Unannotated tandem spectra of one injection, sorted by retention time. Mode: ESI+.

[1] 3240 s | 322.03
MZ: [175.002, 251.034, 295.024, 303.040, 304.024, 322.035]
RelativeIntensity: [17, 65, 76, 23, 999, 117]

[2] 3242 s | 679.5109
MZ: [326.283, 336.231, 435.336, 436.320, 452.363, 453.346, 453.368, 562.400, 563.404, 643.496, 644.499, 661.507, 662.510, 679.516]
RelativeIntensity: [21, 24, 48, 27, 44, 13, 11, 29, 11, 26, 12, 74, 31, 999]

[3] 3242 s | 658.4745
MZ: [201.103, 337.214, 505.105, 523.116, 550.161, 562.399, 613.918, 621.096, 623.111, 637.342, 641.125, 641.376, 641.475, 642.031]
RelativeIntensity: [178, 73, 215, 999, 56, 99, 46, 44, 189, 42, 415, 227, 95, 59]

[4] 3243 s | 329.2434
MZ: [114.091, 115.095, 170.154, 171.157, 198.149, 199.152, 224.128, 225.131, 242.139, 243.142, 311.233, 312.237]
RelativeIntensity: [137, 16, 43, 13, 999, 349, 40, 14, 352, 129, 117, 73]

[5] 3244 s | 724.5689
MZ: [200.790, 442.665, 505.102, 506.106, 523.114, 524.117, 524.396, 616.174, 678.493, 679.409, 706.203, 706.455, 707.503, 715.045]
RelativeIntensity: [18, 17, 92, 309, 433, 999, 18, 57, 23, 25, 36, 25, 23, 21]

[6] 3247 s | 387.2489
MZ: [210.149, 227.176, 228.160, 242.175, 259.202, 337.212, 351.069, 355.223, 369.080, 369.238]
RelativeIntensity: [18, 35, 27, 27, 15, 369, 11, 311, 48, 999]

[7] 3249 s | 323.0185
MZ: [223.039, 251.034, 295.024, 305.028, 323.019]
RelativeIntensity: [21, 200, 240, 54, 999]

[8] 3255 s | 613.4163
MZ: [210.150, 337.214, 355.225, 369.241, 453.347, 454.330, 468.346, 551.206, 563.384, 577.400, 581.395, 595.410, 596.413, 613.421]
RelativeIntensity: [78, 284, 108, 238, 113, 76, 62, 61, 198, 65, 247, 999, 177, 342]

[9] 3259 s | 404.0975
MZ: [331.746, 337.212, 339.218, 360.051, 369.238, 370.242, 371.244, 372.247, 385.082, 385.260, 386.067, 394.786, 395.194, 395.278]
RelativeIntensity: [164, 73, 129, 73, 65, 105, 999, 339, 98, 47, 291, 59, 94, 879]

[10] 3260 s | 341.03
MZ: [182.154, 209.165, 210.149, 211.152, 227.176, 228.160, 228.179, 267.723, 276.728, 277.230, 322.249, 326.281, 331.254, 331.756]
RelativeIntensity: [13, 17, 321, 31, 202, 54, 11, 39, 999, 267, 19, 15, 626, 228]

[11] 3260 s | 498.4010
MZ: [272.197, 337.212, 354.239, 355.222, 382.234, 391.744, 463.291, 480.726, 481.105, 481.302, 481.338, 482.064, 482.285, 482.343]
RelativeIntensity: [114, 379, 264, 248, 294, 133, 111, 103, 136, 780, 999, 123, 131, 206]

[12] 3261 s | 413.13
MZ: [331.746, 340.259, 340.751, 347.741, 368.077, 377.113, 384.051, 395.066, 395.124, 395.278, 395.779, 403.791, 404.283, 404.785]
RelativeIntensity: [38, 15, 44, 15, 999, 38, 12, 221, 188, 143, 33, 36, 329, 64]

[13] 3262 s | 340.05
MZ: [182.154, 209.165, 210.149, 227.176, 228.160, 267.723, 276.728, 277.230, 285.241, 322.035, 322.249, 326.280, 331.254, 331.756]
RelativeIntensity: [10, 14, 275, 179, 47, 40, 999, 57, 10, 30, 25, 13, 648, 44]

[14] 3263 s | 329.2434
MZ: [114.091, 170.154, 198.149, 224.128, 242.139, 311.233, 329.244]
RelativeIntensity: [161, 91, 999, 55, 347, 135, 143]

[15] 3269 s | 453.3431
MZ: [209.165, 210.149, 210.168, 226.192, 228.160, 326.281, 335.245, 336.229, 337.232, 343.307, 417.323, 435.334, 436.337, 453.344]
RelativeIntensity: [187, 59, 13, 99, 13, 13, 13, 184, 24, 29, 40, 991, 299, 999]

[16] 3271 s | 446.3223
MZ: [233.139, 327.138, 347.850, 365.860, 366.202, 383.087, 401.175, 401.768, 419.780, 428.041, 429.003, 429.072, 430.090, 437.822]
RelativeIntensity: [32, 29, 999, 100, 84, 28, 203, 105, 34, 81, 65, 71, 33, 109]

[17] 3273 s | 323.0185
MZ: [175.003, 223.040, 251.035, 295.025, 304.025, 305.029, 323.020]
RelativeIntensity: [7, 10, 103, 138, 329, 52, 999]

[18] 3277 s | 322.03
MZ: [175.002, 251.034, 295.024, 303.040, 304.024, 322.035]
RelativeIntensity: [12, 44, 60, 30, 999, 152]

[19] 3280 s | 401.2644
MZ: [210.149, 227.175, 228.159, 242.175, 259.202, 337.212, 369.238, 383.254, 401.265]
RelativeIntensity: [51, 35, 39, 74, 17, 393, 999, 59, 122]

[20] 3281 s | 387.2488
MZ: [210.149, 227.175, 228.159, 242.175, 259.202, 337.212, 351.069, 355.223, 369.080, 369.238, 387.249]
RelativeIntensity: [40, 44, 41, 38, 19, 464, 15, 327, 56, 999, 137]

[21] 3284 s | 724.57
MZ: [225.822, 352.363, 505.104, 506.107, 523.114, 524.117, 616.172, 678.495, 679.175, 679.409, 706.200, 706.447, 707.508, 710.763]
RelativeIntensity: [25, 26, 119, 235, 418, 999, 212, 36, 27, 40, 46, 40, 45, 30]

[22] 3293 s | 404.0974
MZ: [331.746, 337.212, 338.215, 339.218, 340.221, 360.050, 369.238, 370.242, 371.245, 372.247, 386.066, 394.786, 395.194, 395.277]
RelativeIntensity: [157, 70, 84, 143, 110, 105, 67, 177, 999, 963, 426, 198, 124, 791]

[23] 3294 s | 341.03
MZ: [182.154, 209.165, 210.149, 211.152, 227.176, 228.160, 267.723, 276.728, 277.230, 285.241, 322.249, 326.280, 331.254, 331.756]
RelativeIntensity: [12, 17, 310, 30, 207, 63, 35, 999, 292, 13, 16, 12, 625, 208]

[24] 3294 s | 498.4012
MZ: [255.170, 337.213, 354.239, 355.223, 372.249, 382.234, 391.744, 480.727, 481.109, 481.303, 481.339, 482.063, 482.286, 482.344]
RelativeIntensity: [120, 263, 250, 227, 96, 211, 199, 150, 144, 374, 999, 152, 127, 204]

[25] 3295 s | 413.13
MZ: [331.746, 337.212, 340.259, 340.751, 368.076, 377.113, 384.050, 395.066, 395.124, 395.278, 395.780, 403.791, 404.283, 404.784]
RelativeIntensity: [36, 14, 18, 56, 999, 39, 15, 168, 193, 156, 31, 49, 363, 76]

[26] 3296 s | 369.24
MZ: [210.149, 323.038, 337.212, 350.066, 351.069, 359.214, 359.716, 360.211]
RelativeIntensity: [15, 18, 192, 101, 999, 41, 15, 16]

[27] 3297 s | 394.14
MZ: [170.154, 180.138, 197.165, 198.149, 289.191, 306.218, 307.202, 323.082, 349.082, 365.077, 375.900, 376.046, 376.296, 377.113]
RelativeIntensity: [33, 102, 165, 177, 17, 32, 999, 17, 13, 27, 26, 35, 310, 53]

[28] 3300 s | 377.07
MZ: [303.040, 321.051, 324.022, 331.071, 334.071, 342.033, 349.082, 360.043]
RelativeIntensity: [32, 151, 16, 218, 11, 71, 999, 30]

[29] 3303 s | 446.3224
MZ: [347.850, 365.860, 374.291, 383.089, 383.298, 401.175, 401.769, 402.952, 419.779, 428.039, 429.003, 429.072, 430.089, 437.823]
RelativeIntensity: [999, 112, 56, 31, 30, 95, 130, 28, 35, 106, 72, 107, 37, 212]

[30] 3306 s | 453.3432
MZ: [209.166, 210.150, 226.193, 228.161, 326.282, 335.247, 336.230, 337.234, 343.309, 417.326, 435.336, 436.340, 453.346]
RelativeIntensity: [131, 49, 87, 10, 12, 13, 159, 11, 24, 38, 999, 178, 839]

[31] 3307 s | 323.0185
MZ: [175.002, 223.039, 251.034, 295.024, 304.024, 305.027, 323.018]
RelativeIntensity: [5, 11, 107, 136, 262, 42, 999]

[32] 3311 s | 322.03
MZ: [175.002, 251.034, 295.024, 303.040, 304.024, 322.035]
RelativeIntensity: [15, 53, 68, 63, 999, 120]

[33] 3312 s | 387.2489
MZ: [210.149, 227.175, 228.159, 242.175, 259.202, 337.212, 351.069, 355.223, 369.080, 369.238, 387.249]
RelativeIntensity: [54, 50, 47, 40, 21, 480, 14, 336, 51, 999, 178]

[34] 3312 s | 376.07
MZ: [303.040, 321.051, 331.071, 334.071, 349.082]
RelativeIntensity: [39, 177, 238, 12, 999]

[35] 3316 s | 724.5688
MZ: [337.208, 505.102, 506.106, 523.114, 524.117, 616.174, 651.403, 678.497, 683.190, 688.347, 706.196, 706.454, 706.534, 707.511]
RelativeIntensity: [37, 131, 293, 400, 999, 93, 34, 43, 33, 45, 52, 64, 56, 46]

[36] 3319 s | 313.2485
MZ: [98.096, 170.154, 198.149, 226.144, 295.024, 295.238]
RelativeIntensity: [25, 17, 999, 283, 27, 789]

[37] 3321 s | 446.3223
MZ: [331.953, 401.769, 402.954, 403.938, 404.293, 405.287, 419.780, 421.949, 429.003, 429.072, 429.286, 430.058, 437.823, 438.322]
RelativeIntensity: [286, 383, 122, 242, 111, 180, 153, 113, 157, 999, 295, 145, 286, 138]

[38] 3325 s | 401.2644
MZ: [229.163, 242.175, 243.179, 337.212, 338.216, 369.238, 370.242, 384.258]
RelativeIntensity: [11, 13, 20, 31, 179, 110, 999, 47]

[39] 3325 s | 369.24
MZ: [210.149, 227.175, 228.159, 242.175, 323.038, 337.212, 350.066, 351.069, 359.215]
RelativeIntensity: [100, 43, 54, 60, 12, 999, 427, 766, 24]

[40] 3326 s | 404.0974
MZ: [331.255, 338.244, 339.218, 340.221, 348.050, 360.050, 370.242, 371.244, 372.247, 376.045, 386.031, 386.066, 394.786, 395.276]
RelativeIntensity: [120, 86, 122, 111, 65, 73, 186, 773, 950, 103, 70, 746, 999, 226]

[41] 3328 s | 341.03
MZ: [182.154, 209.165, 210.149, 211.152, 227.176, 228.159, 267.723, 276.728, 277.229, 322.249, 326.280, 331.254, 331.756]
RelativeIntensity: [16, 18, 337, 32, 227, 64, 39, 999, 290, 19, 17, 639, 243]

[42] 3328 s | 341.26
MZ: [209.165, 210.149, 211.152, 227.176, 228.159, 228.179, 267.723, 268.224, 276.728, 277.229, 322.249, 323.019, 331.254, 331.756]
RelativeIntensity: [21, 403, 66, 235, 75, 24, 37, 24, 999, 604, 16, 21, 444, 376]

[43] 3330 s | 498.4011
MZ: [255.170, 337.212, 354.239, 355.222, 382.233, 391.743, 392.246, 480.727, 481.109, 481.302, 481.338, 482.061, 482.286, 482.342]
RelativeIntensity: [95, 349, 146, 234, 205, 134, 110, 120, 204, 383, 999, 231, 92, 181]

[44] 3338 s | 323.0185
MZ: [175.002, 223.039, 251.034, 295.024, 304.024, 305.027, 323.018]
RelativeIntensity: [7, 8, 103, 139, 345, 53, 999]

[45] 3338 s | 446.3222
MZ: [305.669, 306.705, 337.202, 347.850, 356.241, 365.858, 401.266, 401.769, 403.787, 419.779, 428.042, 429.004, 429.072, 437.825]
RelativeIntensity: [45, 48, 79, 999, 46, 54, 69, 131, 45, 79, 78, 70, 143, 65]

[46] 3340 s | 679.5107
MZ: [209.166, 326.283, 336.231, 435.336, 436.320, 452.363, 453.346, 562.400, 569.479, 643.496, 661.506, 662.510, 663.514, 679.516]
RelativeIntensity: [15, 25, 37, 84, 35, 57, 20, 36, 14, 34, 297, 116, 15, 999]

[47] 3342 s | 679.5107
MZ: [209.167, 326.283, 336.231, 435.337, 436.321, 452.363, 453.346, 453.367, 562.400, 569.479, 643.496, 661.507, 662.510, 679.516]
RelativeIntensity: [19, 30, 49, 106, 37, 69, 23, 17, 39, 16, 32, 230, 106, 999]

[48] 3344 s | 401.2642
MZ: [210.150, 227.177, 228.161, 242.176, 259.203, 337.214, 369.240, 370.244, 383.256, 401.267]
RelativeIntensity: [69, 38, 48, 85, 20, 426, 999, 17, 58, 147]

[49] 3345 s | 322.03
MZ: [175.002, 251.034, 295.023, 303.040, 304.024, 322.035]
RelativeIntensity: [16, 51, 62, 55, 999, 132]

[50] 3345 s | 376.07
MZ: [294.984, 296.982, 323.018, 341.029, 347.066, 359.040]
RelativeIntensity: [13, 12, 147, 999, 18, 610]

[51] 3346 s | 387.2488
MZ: [210.149, 227.175, 228.159, 242.175, 259.202, 337.212, 351.069, 355.223, 369.080, 369.238, 370.242, 387.249]
RelativeIntensity: [59, 49, 52, 43, 21, 506, 16, 340, 52, 999, 24, 207]

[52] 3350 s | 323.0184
MZ: [175.002, 223.039, 251.034, 267.029, 279.029, 295.024, 305.028, 323.019]
RelativeIntensity: [6, 25, 219, 6, 5, 275, 83, 999]

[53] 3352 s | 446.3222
MZ: [255.170, 273.181, 289.175, 291.192, 331.952, 379.185, 401.769, 403.938, 429.071, 429.223, 429.287, 430.073, 437.822, 438.322]
RelativeIntensity: [147, 138, 102, 148, 159, 101, 185, 209, 999, 711, 282, 150, 210, 110]

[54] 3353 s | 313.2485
MZ: [98.096, 170.154, 198.149, 226.144, 295.024, 295.238]
RelativeIntensity: [25, 19, 999, 292, 17, 768]

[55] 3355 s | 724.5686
MZ: [258.114, 462.356, 505.103, 506.106, 516.561, 523.114, 524.117, 532.589, 616.170, 706.210, 706.452, 706.530, 707.149, 707.507]
RelativeIntensity: [31, 34, 148, 243, 32, 432, 999, 32, 60, 50, 46, 49, 41, 63]

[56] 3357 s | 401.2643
MZ: [228.160, 242.175, 243.179, 337.212, 338.216, 369.239, 370.242, 384.258]
RelativeIntensity: [11, 17, 20, 51, 195, 227, 999, 50]

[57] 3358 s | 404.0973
MZ: [303.031, 305.062, 337.203, 338.219, 339.218, 340.221, 351.057, 370.241, 371.245, 372.247, 386.067, 386.278, 394.786, 395.279]
RelativeIntensity: [43, 39, 57, 54, 49, 158, 43, 141, 444, 999, 238, 86, 42, 64]

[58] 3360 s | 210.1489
MZ: [100.076, 100.112, 111.044, 112.076, 126.091, 128.071, 140.071, 147.117, 164.143, 166.159, 175.112, 182.154, 192.138, 210.149]
RelativeIntensity: [70, 84, 231, 67, 76, 480, 213, 78, 66, 50, 51, 819, 341, 999]

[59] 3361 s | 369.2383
MZ: [210.149, 211.152, 227.175, 228.160, 229.163, 242.175, 243.179, 337.212, 338.216, 350.066, 351.069, 352.072, 360.212, 360.713]
RelativeIntensity: [98, 52, 53, 51, 26, 65, 38, 999, 881, 29, 470, 375, 36, 20]

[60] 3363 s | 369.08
MZ: [210.149, 227.175, 228.159, 242.175, 337.212, 350.066, 351.069]
RelativeIntensity: [229, 58, 71, 94, 999, 12, 123]

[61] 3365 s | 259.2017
MZ: [100.112, 114.091, 117.139, 209.165, 210.149, 227.175, 241.155, 242.139, 242.175, 259.202]
RelativeIntensity: [188, 17, 51, 999, 145, 539, 11, 78, 46, 249]

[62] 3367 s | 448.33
MZ: [205.133, 256.174, 331.953, 336.228, 377.057, 403.093, 403.938, 412.046, 429.286, 430.056, 430.227, 430.926, 438.322, 439.802]
RelativeIntensity: [226, 134, 186, 170, 138, 951, 323, 115, 149, 999, 605, 212, 173, 134]

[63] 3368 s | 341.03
MZ: [182.154, 209.165, 210.149, 211.152, 227.176, 228.159, 267.723, 268.224, 276.728, 277.229, 322.249, 326.280, 331.254, 331.756]
RelativeIntensity: [13, 14, 309, 28, 202, 61, 31, 12, 999, 270, 20, 13, 619, 193]

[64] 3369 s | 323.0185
MZ: [175.003, 223.040, 251.035, 295.025, 304.025, 305.029, 323.020]
RelativeIntensity: [8, 10, 109, 145, 344, 57, 999]

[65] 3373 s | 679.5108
MZ: [209.166, 326.282, 336.230, 435.336, 436.320, 452.363, 453.346, 562.400, 569.479, 643.495, 661.506, 662.510, 663.514, 679.515]
RelativeIntensity: [18, 27, 39, 104, 33, 60, 27, 41, 19, 38, 525, 170, 17, 999]

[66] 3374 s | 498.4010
MZ: [201.103, 202.106, 297.041, 298.044, 387.071, 404.079, 405.082, 452.032, 462.118, 470.042, 480.076, 480.129, 481.104, 481.340]
RelativeIntensity: [26, 29, 52, 64, 30, 31, 120, 30, 36, 79, 30, 999, 40, 104]

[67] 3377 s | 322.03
MZ: [175.002, 251.034, 295.024, 303.040, 304.024, 322.035]
RelativeIntensity: [15, 51, 62, 42, 999, 121]

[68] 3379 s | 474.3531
MZ: [259.202, 382.233, 399.249, 401.258, 429.223, 429.764, 431.084, 442.256, 447.774, 455.917, 456.113, 456.904, 457.063, 457.104]
RelativeIntensity: [214, 139, 620, 140, 999, 404, 116, 327, 180, 137, 118, 262, 135, 436]

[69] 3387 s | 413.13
MZ: [254.139, 271.165, 331.746, 340.751, 368.077, 377.113, 381.202, 384.050, 395.066, 395.124, 395.278, 403.791, 404.283, 404.784]
RelativeIntensity: [20, 85, 22, 37, 999, 40, 18, 28, 180, 250, 103, 43, 319, 23]

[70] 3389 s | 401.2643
MZ: [228.161, 228.180, 229.164, 242.176, 243.180, 337.214, 338.217, 369.240, 370.243, 383.255, 384.259]
RelativeIntensity: [10, 10, 10, 16, 22, 61, 200, 288, 999, 14, 50]

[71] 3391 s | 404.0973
MZ: [191.127, 234.937, 310.180, 338.215, 339.218, 340.221, 347.100, 370.242, 371.245, 372.247, 386.067, 386.262, 393.857, 395.279]
RelativeIntensity: [27, 28, 26, 84, 47, 142, 30, 149, 475, 999, 111, 66, 31, 100]

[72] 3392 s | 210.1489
MZ: [100.076, 100.112, 111.044, 112.076, 126.091, 128.071, 140.071, 147.117, 164.143, 166.159, 175.112, 182.154, 192.138, 210.149]
RelativeIntensity: [86, 112, 304, 87, 84, 616, 288, 103, 93, 58, 59, 999, 405, 993]

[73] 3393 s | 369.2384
MZ: [210.149, 211.152, 227.175, 228.159, 228.179, 229.163, 242.175, 243.179, 337.212, 338.216, 350.066, 351.069, 352.072, 360.212]
RelativeIntensity: [89, 53, 33, 45, 26, 33, 55, 41, 740, 999, 25, 238, 379, 39]

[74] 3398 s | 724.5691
MZ: [264.193, 337.203, 398.902, 413.453, 505.102, 506.106, 523.114, 524.117, 616.171, 631.152, 679.408, 706.197, 706.453, 707.506]
RelativeIntensity: [32, 51, 32, 33, 115, 349, 411, 999, 179, 43, 63, 64, 124, 58]

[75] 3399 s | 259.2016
MZ: [100.112, 114.091, 117.139, 128.071, 209.165, 210.149, 214.144, 224.128, 227.110, 227.175, 241.155, 242.139, 242.175, 259.202]
RelativeIntensity: [158, 35, 48, 20, 999, 136, 12, 10, 16, 557, 35, 249, 47, 121]

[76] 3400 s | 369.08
MZ: [210.149, 227.175, 228.159, 242.175, 337.212, 350.066, 351.069]
RelativeIntensity: [139, 45, 62, 72, 999, 400, 187]

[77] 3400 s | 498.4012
MZ: [255.170, 337.212, 354.239, 355.223, 382.234, 391.743, 392.245, 406.082, 479.124, 481.130, 481.303, 481.338, 482.062, 482.343]
RelativeIntensity: [38, 112, 69, 70, 68, 73, 31, 57, 35, 999, 119, 360, 127, 72]

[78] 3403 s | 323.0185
MZ: [175.002, 223.039, 251.034, 295.024, 304.024, 305.028, 323.019]
RelativeIntensity: [7, 11, 112, 135, 356, 55, 999]

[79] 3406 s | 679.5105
MZ: [209.166, 326.282, 336.230, 435.336, 436.320, 452.362, 453.346, 562.399, 569.478, 643.495, 661.506, 662.509, 663.513, 679.515]
RelativeIntensity: [14, 25, 39, 81, 31, 56, 20, 34, 13, 29, 243, 100, 13, 999]

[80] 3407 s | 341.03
MZ: [182.154, 209.165, 210.149, 211.152, 227.176, 228.160, 267.723, 276.728, 277.230, 322.035, 322.249, 326.280, 331.254, 331.756]
RelativeIntensity: [12, 16, 301, 32, 195, 59, 39, 999, 263, 12, 17, 15, 585, 197]

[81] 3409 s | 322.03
MZ: [175.002, 251.034, 295.024, 303.040, 304.024]
RelativeIntensity: [14, 27, 34, 37, 999]

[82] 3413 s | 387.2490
MZ: [210.149, 227.176, 228.159, 242.175, 259.202, 337.212, 351.069, 355.223, 369.080, 369.238, 387.249]
RelativeIntensity: [42, 47, 42, 39, 20, 456, 15, 327, 55, 999, 145]

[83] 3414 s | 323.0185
MZ: [175.002, 223.039, 251.034, 267.029, 295.024, 305.028, 323.019]
RelativeIntensity: [6, 25, 215, 7, 267, 80, 999]

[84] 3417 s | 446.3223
MZ: [331.953, 380.753, 384.072, 401.769, 403.938, 419.779, 429.003, 429.071, 429.113, 429.221, 429.286, 437.822, 438.323, 438.827]
RelativeIntensity: [153, 74, 107, 377, 164, 140, 103, 709, 84, 80, 500, 999, 477, 110]

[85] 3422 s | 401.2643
MZ: [228.179, 242.175, 243.179, 337.212, 338.216, 369.239, 370.242, 383.254, 384.258]
RelativeIntensity: [12, 18, 21, 50, 203, 240, 999, 11, 52]

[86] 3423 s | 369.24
MZ: [210.149, 227.176, 228.160, 242.175, 323.038, 337.212, 350.066, 351.069, 359.214, 369.238]
RelativeIntensity: [140, 43, 56, 66, 12, 999, 240, 619, 15, 36]

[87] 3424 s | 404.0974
MZ: [331.952, 339.217, 340.220, 348.050, 360.051, 370.242, 371.245, 372.247, 376.044, 386.066, 394.695, 394.786, 395.196, 395.277]
RelativeIntensity: [69, 112, 81, 139, 144, 137, 999, 920, 93, 648, 134, 155, 116, 332]

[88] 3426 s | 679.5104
MZ: [209.166, 326.283, 336.231, 435.336, 436.321, 436.339, 452.363, 453.346, 453.367, 562.399, 643.496, 661.506, 662.510, 679.516]
RelativeIntensity: [20, 29, 50, 111, 33, 28, 67, 22, 18, 35, 29, 179, 89, 999]

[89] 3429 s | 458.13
MZ: [337.211, 350.066, 354.239, 355.223, 413.077, 413.134, 422.301, 439.325, 439.349, 440.077, 440.124, 440.276, 440.312, 441.316]
RelativeIntensity: [86, 233, 115, 90, 81, 572, 211, 206, 119, 99, 523, 99, 999, 110]

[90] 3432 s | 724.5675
MZ: [305.019, 337.213, 505.104, 506.106, 507.306, 523.113, 524.117, 616.170, 664.345, 670.066, 678.500, 706.197, 706.451, 706.534]
RelativeIntensity: [42, 34, 118, 339, 32, 420, 999, 112, 32, 53, 76, 57, 52, 67]

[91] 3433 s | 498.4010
MZ: [255.170, 337.212, 354.239, 355.222, 372.249, 382.234, 391.743, 480.727, 481.129, 481.302, 481.338, 482.061, 482.286, 482.343]
RelativeIntensity: [139, 307, 190, 195, 81, 168, 99, 80, 694, 352, 999, 184, 130, 170]

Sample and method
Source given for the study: environmental samples
Acquired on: LTQ Orbitrap Velos Pro
Study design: Stream water from hydraulic-fracturing-impacted and unimpacted streams was amended with the biocide DBNPA and incubated in microcosms. The study looks for DBNPA degradation products and brominated by-products over time in biotic and abiotic microcosms.
Preparation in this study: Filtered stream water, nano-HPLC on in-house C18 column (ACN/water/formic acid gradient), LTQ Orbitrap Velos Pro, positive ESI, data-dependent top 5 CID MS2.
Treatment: DBNPA biocide
Health: hydraulic fracturing unimpacted
Setting: East Elk stream
Time: day 14
Microcosm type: abiotic
Material: stream water
Data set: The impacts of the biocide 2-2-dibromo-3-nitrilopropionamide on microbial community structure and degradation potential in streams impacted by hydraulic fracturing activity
